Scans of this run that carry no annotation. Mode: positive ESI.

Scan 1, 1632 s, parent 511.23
<moz>190.945 208.941 211.071 212.040 229.226 230.221 264.945 285.171 286.224 327.164 328.278 369.193 493.194</moz>
<i>152 33 473 76 490 96 86 1000 208 143 34 30 55</i>

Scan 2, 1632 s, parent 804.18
<moz>241.220 259.164 285.201 333.255 511.234 512.264 535.184 543.412 559.237 561.391 769.369 785.408 786.845 787.488</moz>
<i>84 160 428 122 657 95 116 441 237 1000 159 113 179 880</i>

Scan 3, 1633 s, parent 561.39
<moz>161.103 231.162 241.233 259.168 285.250 315.314 333.246 449.284 451.477 463.322 469.441 487.474 505.448 543.494</moz>
<i>73 37 203 429 469 47 280 49 37 58 169 136 42 1000</i>

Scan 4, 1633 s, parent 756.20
<moz>257.138 283.180 285.220 437.242 483.205 493.427 494.588 495.440 509.235 511.195 512.279 513.078 721.397</moz>
<i>41 47 792 65 84 86 48 765 43 1000 71 85 56</i>

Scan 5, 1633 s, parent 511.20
<moz>191.049 208.888 211.137 229.182 264.998 285.201 327.234 493.401</moz>
<i>87 32 587 523 131 1000 90 58</i>

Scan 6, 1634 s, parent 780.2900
<moz>285.227 309.285 437.098 511.251 519.357 535.267 537.423 745.338 763.377</moz>
<i>876 287 49 1000 515 278 35 151 59</i>

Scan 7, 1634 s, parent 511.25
<moz>190.961 209.071 211.157 229.187 265.060 285.255 327.331 475.157 493.405</moz>
<i>108 40 404 418 144 1000 115 89 35</i>

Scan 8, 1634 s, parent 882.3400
<moz>285.229 286.243 311.271 312.246 313.341 521.463 522.491 538.526 539.219 540.176 683.303 700.714 701.786 862.565</moz>
<i>989 193 694 161 34 399 229 214 1000 393 47 265 75 37</i>

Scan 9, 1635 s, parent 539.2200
<moz>211.235 219.270 229.136 237.280 255.180 283.215 285.156 286.208 311.171 312.223 521.409 522.408</moz>
<i>89 33 92 96 37 34 667 34 1000 41 958 102</i>

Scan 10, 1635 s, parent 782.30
<moz>285.162 286.206 309.237 310.262 311.201 511.199 512.217 513.202 519.416 520.473 521.451 535.285 536.358 537.264</moz>
<i>896 267 225 87 164 1000 374 105 256 260 224 157 112 169</i>

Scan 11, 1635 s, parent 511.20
<moz>190.963 211.019 212.100 229.224 230.229 264.980 285.172 286.166 327.157</moz>
<i>138 471 84 483 68 145 1000 181 82</i>

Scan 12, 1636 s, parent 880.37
<moz>285.172 311.201 521.436 538.273 539.156 683.419 700.176 700.951</moz>
<i>1000 748 611 115 884 65 55 65</i>

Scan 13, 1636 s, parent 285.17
<moz>80.904 83.067 85.045 89.101 94.932 97.049 103.099 109.057 110.902 123.022 137.062 192.990 211.038 229.219</moz>
<i>247 48 103 53 548 161 105 404 186 326 238 87 472 1000</i>

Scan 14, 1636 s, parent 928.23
<moz>285.214 311.255 313.354 337.262 569.438 585.358 586.804 587.440 731.307 732.352 734.418 749.291</moz>
<i>198 148 219 41 205 94 116 1000 120 32 33 47</i>

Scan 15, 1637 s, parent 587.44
<moz>241.251 257.148 259.139 267.245 285.223 311.275 313.228 359.248 475.234 477.391 489.328 495.458 513.458 569.482</moz>
<i>76 99 90 95 401 175 169 136 91 96 112 223 113 1000</i>

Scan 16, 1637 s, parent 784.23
<moz>285.209 286.222 311.253 312.262 313.273 511.240 512.245 513.259 521.485 522.437 523.508 537.162 538.331 539.346</moz>
<i>891 247 428 120 125 1000 475 308 373 255 192 323 168 214</i>

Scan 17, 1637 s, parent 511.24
<moz>190.975 209.040 211.057 212.091 229.131 230.178 264.957 285.236 286.299 327.267 328.150 475.269 476.281 493.291</moz>
<i>132 43 527 96 485 100 164 1000 218 124 33 67 36 55</i>

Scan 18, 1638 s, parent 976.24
<moz>331.159 332.234 333.198 359.198 361.261 615.425 617.457 633.435 634.475 635.520 777.415 778.384 779.380 795.206</moz>
<i>365 92 323 423 92 121 116 1000 464 721 291 172 173 177</i>

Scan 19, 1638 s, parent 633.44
<moz>185.092 267.118 283.158 285.129 295.230 329.213 331.248 357.346 359.353 499.385 523.518 541.181 615.442 616.553</moz>
<i>468 577 494 651 464 443 539 599 944 446 1000 904 940 619</i>

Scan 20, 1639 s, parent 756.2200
<moz>257.165 283.233 285.181 311.259 437.257 483.234 493.399 495.335 509.210 511.189 512.331 513.246 721.393 737.154</moz>
<i>57 67 739 42 73 111 120 665 71 1000 138 66 40 41</i>

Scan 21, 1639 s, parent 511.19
<moz>190.870 209.038 211.109 229.118 264.997 283.190 284.289 285.199 286.240 327.149 475.131 493.305</moz>
<i>127 53 542 509 103 40 39 1000 35 108 36 99</i>

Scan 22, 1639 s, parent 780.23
<moz>235.161 285.173 309.226 437.236 511.227 519.409 535.250 537.343 745.347 763.411</moz>
<i>30 844 272 56 1000 575 304 37 122 46</i>

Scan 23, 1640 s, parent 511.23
<moz>190.942 211.049 229.211 265.047 285.247 327.344 369.196 475.380 493.259</moz>
<i>150 509 509 155 1000 148 50 47 56</i>

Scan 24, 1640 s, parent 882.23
<moz>285.215 286.276 311.249 312.220 521.428 522.562 538.202 539.138 540.221 683.386 700.525 701.165 701.965</moz>
<i>767 118 559 110 342 133 74 1000 222 44 151 58 31</i>

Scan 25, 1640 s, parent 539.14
<moz>211.064 219.205 229.224 237.186 255.138 285.263 311.253 313.314 521.402</moz>
<i>141 55 175 107 55 865 813 55 1000</i>

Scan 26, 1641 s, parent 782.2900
<moz>285.240 286.245 309.257 310.257 311.294 511.285 512.291 513.246 519.415 520.439 521.447 535.197 536.268 537.274</moz>
<i>906 237 203 93 162 1000 346 90 248 224 234 156 118 188</i>

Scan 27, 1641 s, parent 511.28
<moz>190.890 208.936 211.014 212.180 229.113 230.189 264.990 285.233 286.307 327.177</moz>
<i>129 52 426 70 458 40 156 1000 229 120</i>

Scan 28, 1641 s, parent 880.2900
<moz>285.236 309.298 311.241 519.426 521.438 537.378 538.322 539.118 683.470 700.252 700.961</moz>
<i>1000 36 721 40 626 69 90 843 61 55 61</i>

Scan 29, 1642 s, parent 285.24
<moz>80.889 82.951 85.005 94.998 97.040 103.035 109.033 111.039 123.039 137.039 150.991 193.147 211.092 229.235</moz>
<i>255 71 57 572 280 85 467 210 421 242 56 69 368 1000</i>

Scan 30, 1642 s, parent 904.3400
<moz>285.206 286.222 313.312 333.261 335.241 543.438 544.566 545.448 561.375 562.557 563.372 705.397 707.403 723.168</moz>
<i>978 76 294 118 247 199 72 574 707 441 1000 86 153 98</i>

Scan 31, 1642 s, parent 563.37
<moz>242.202 243.249 259.062 260.189 261.211 285.243 286.192 313.256 317.332 334.658 335.288 489.540 544.379 545.481</moz>
<i>44 67 44 58 198 758 111 54 113 113 419 36 152 1000</i>

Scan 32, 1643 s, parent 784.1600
<moz>285.207 286.224 311.237 312.280 511.237 512.218 513.244 521.483 522.468 523.520 537.161 538.231 539.285 765.362</moz>
<i>907 236 411 97 1000 396 277 406 183 143 348 122 194 116</i>

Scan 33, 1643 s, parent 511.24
<moz>190.951 208.953 211.160 212.167 229.181 230.281 265.041 285.132 286.274 327.192 475.303 493.261</moz>
<i>104 41 420 77 382 76 123 1000 180 111 44 44</i>

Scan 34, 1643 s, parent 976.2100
<moz>331.175 332.159 333.189 359.248 360.259 493.192 541.429 615.391 633.384 634.480 635.546 777.350 778.414 795.151</moz>
<i>405 81 157 351 90 81 74 160 1000 549 309 334 190 153</i>

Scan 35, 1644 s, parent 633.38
<moz>265.269 281.111 283.263 285.295 331.306 333.315 357.332 359.277 361.297 523.451 541.436 542.365 615.490 616.486</moz>
<i>300 371 340 734 307 329 377 806 306 324 842 373 1000 649</i>

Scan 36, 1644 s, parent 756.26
<moz>257.168 283.195 285.247 311.280 437.140 483.200 493.439 494.418 495.437 509.207 511.220 512.292 513.119 737.322</moz>
<i>65 78 676 52 70 118 138 54 553 78 1000 143 71 52</i>

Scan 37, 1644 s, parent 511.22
<moz>190.932 209.086 211.138 229.148 264.981 283.294 285.174 286.277 327.280 475.225 493.278</moz>
<i>116 63 572 503 144 51 1000 81 107 60 79</i>

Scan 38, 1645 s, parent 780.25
<moz>235.141 285.189 309.242 437.223 511.231 519.390 535.209 537.340 745.396 763.416</moz>
<i>32 834 275 56 1000 548 315 55 137 56</i>

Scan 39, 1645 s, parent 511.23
<moz>190.991 208.950 211.130 229.152 265.005 285.182 327.239 369.150 475.236 493.083</moz>
<i>95 44 439 398 145 1000 114 35 39 39</i>

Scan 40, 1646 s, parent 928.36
<moz>285.173 311.250 312.274 313.348 337.212 567.422 569.515 585.431 586.672 587.471 729.379 730.607 731.461 732.365</moz>
<i>105 315 59 150 68 61 228 333 216 1000 46 47 97 78</i>

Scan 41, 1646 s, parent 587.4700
<moz>257.271 259.225 285.263 311.242 312.332 313.285 475.330 477.469 489.394 495.400 503.474 513.505 568.370 569.493</moz>
<i>60 62 238 244 63 86 74 137 101 214 99 107 159 1000</i>

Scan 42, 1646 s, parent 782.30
<moz>285.190 286.206 309.208 310.255 311.199 511.212 512.227 513.308 519.375 520.464 521.542 535.229 536.265 537.232</moz>
<i>888 255 181 89 226 1000 392 97 219 282 265 111 130 194</i>

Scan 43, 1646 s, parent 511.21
<moz>190.967 211.107 212.120 229.230 230.229 265.048 285.246 286.203 327.306 369.269 493.121</moz>
<i>107 571 93 439 69 186 1000 229 145 33 61</i>

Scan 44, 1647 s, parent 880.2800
<moz>283.264 285.221 286.312 309.214 311.245 519.494 520.437 521.443 537.216 538.958 681.380 683.422 698.852 700.815</moz>
<i>45 1000 61 140 548 122 64 448 231 784 39 43 61 79</i>

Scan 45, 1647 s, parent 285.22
<moz>81.035 83.085 89.039 94.946 97.039 103.010 109.031 111.050 123.033 137.058 159.004 193.034 211.088 229.228</moz>
<i>252 54 120 636 233 79 407 206 512 197 43 111 506 1000</i>

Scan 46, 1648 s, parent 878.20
<moz>283.289 285.277 309.210 311.232 519.488 536.475 537.321 681.514 698.806</moz>
<i>103 1000 452 125 570 96 645 150 100</i>

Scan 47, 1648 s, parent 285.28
<moz>79.005 81.032 83.011 95.015 97.022 102.996 109.122 111.056 123.082 137.024 151.162 193.185 211.129 229.153</moz>
<i>57 225 53 601 240 80 504 215 425 299 46 101 501 1000</i>

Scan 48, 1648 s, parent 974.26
<moz>285.196 331.185 359.289 361.308 493.287 523.472 541.463 615.434 633.455 759.516 777.363 795.258</moz>
<i>33 280 281 38 72 52 64 130 1000 33 351 81</i>

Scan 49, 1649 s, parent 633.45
<moz>239.213 265.189 267.270 285.198 303.356 331.256 357.235 359.270 361.325 363.286 523.398 541.457 559.397 615.537</moz>
<i>229 280 347 360 209 257 252 473 318 186 338 886 306 1000</i>

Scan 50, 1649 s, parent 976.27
<moz>331.177 332.251 333.223 359.203 360.250 493.276 615.376 616.465 633.410 634.413 635.513 777.393 778.381 795.182</moz>
<i>419 71 118 399 73 94 160 87 1000 542 138 357 206 152</i>

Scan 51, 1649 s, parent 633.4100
<moz>223.176 253.118 267.172 283.187 285.255 331.307 359.279 361.364 363.355 523.264 541.358 542.342 615.413 616.498</moz>
<i>260 359 372 276 583 250 451 499 260 485 932 554 1000 368</i>

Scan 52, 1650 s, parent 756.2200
<moz>257.156 283.219 285.194 311.185 437.274 483.228 493.404 494.603 495.454 509.262 511.201 512.311 513.267 737.383</moz>
<i>70 99 727 68 69 139 182 95 481 103 1000 157 69 68</i>

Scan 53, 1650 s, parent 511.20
<moz>190.889 209.000 211.032 211.969 229.137 230.203 265.062 283.239 285.222 286.172 327.170 493.346</moz>
<i>119 58 513 35 531 37 171 77 1000 66 104 135</i>

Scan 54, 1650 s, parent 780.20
<moz>285.187 303.132 309.234 437.159 511.232 517.436 519.381 535.208 537.446 745.326 763.322</moz>
<i>851 33 269 70 1000 43 597 326 41 151 46</i>

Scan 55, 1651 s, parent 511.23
<moz>190.931 211.119 229.195 264.988 285.181 327.272 475.305 493.079</moz>
<i>108 530 477 96 1000 89 42 88</i>

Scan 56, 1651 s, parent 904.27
<moz>285.161 286.206 313.258 333.199 335.320 543.350 544.432 545.523 561.373 562.398 563.410 705.357 722.542 723.223</moz>
<i>653 90 179 151 54 233 99 118 1000 404 166 105 84 97</i>

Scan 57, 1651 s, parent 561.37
<moz>161.103 175.083 231.164 241.179 259.207 260.199 285.235 286.226 313.281 315.174 333.277 334.176 543.413 544.492</moz>
<i>74 78 129 309 555 57 1000 111 55 113 334 46 466 68</i>

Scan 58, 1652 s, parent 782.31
<moz>285.212 286.197 309.220 310.218 311.342 511.235 512.241 513.195 519.421 520.428 521.540 535.228 536.363 537.296</moz>
<i>882 210 173 98 205 1000 424 101 221 217 275 128 130 186</i>

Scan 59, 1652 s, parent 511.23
<moz>190.998 211.004 212.130 229.168 230.219 265.038 285.200 286.165 327.263 475.304 493.321</moz>
<i>117 410 42 328 62 107 1000 146 131 32 32</i>

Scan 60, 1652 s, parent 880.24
<moz>283.208 285.195 286.239 309.179 311.234 519.409 520.403 521.383 537.246 538.354 539.313 681.336 698.292 699.167</moz>
<i>105 1000 151 348 236 291 162 127 573 237 133 103 116 141</i>

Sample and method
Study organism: Uncultured marine microbial community
Instrument: LTQ
Extract: intact polar lipids
Method: positive ionization, LTQ
Material: marine particulate organic matter
Setting: water column depth 140 m
Title: Intact Polar Lipids from Marine Particulate Org Surface
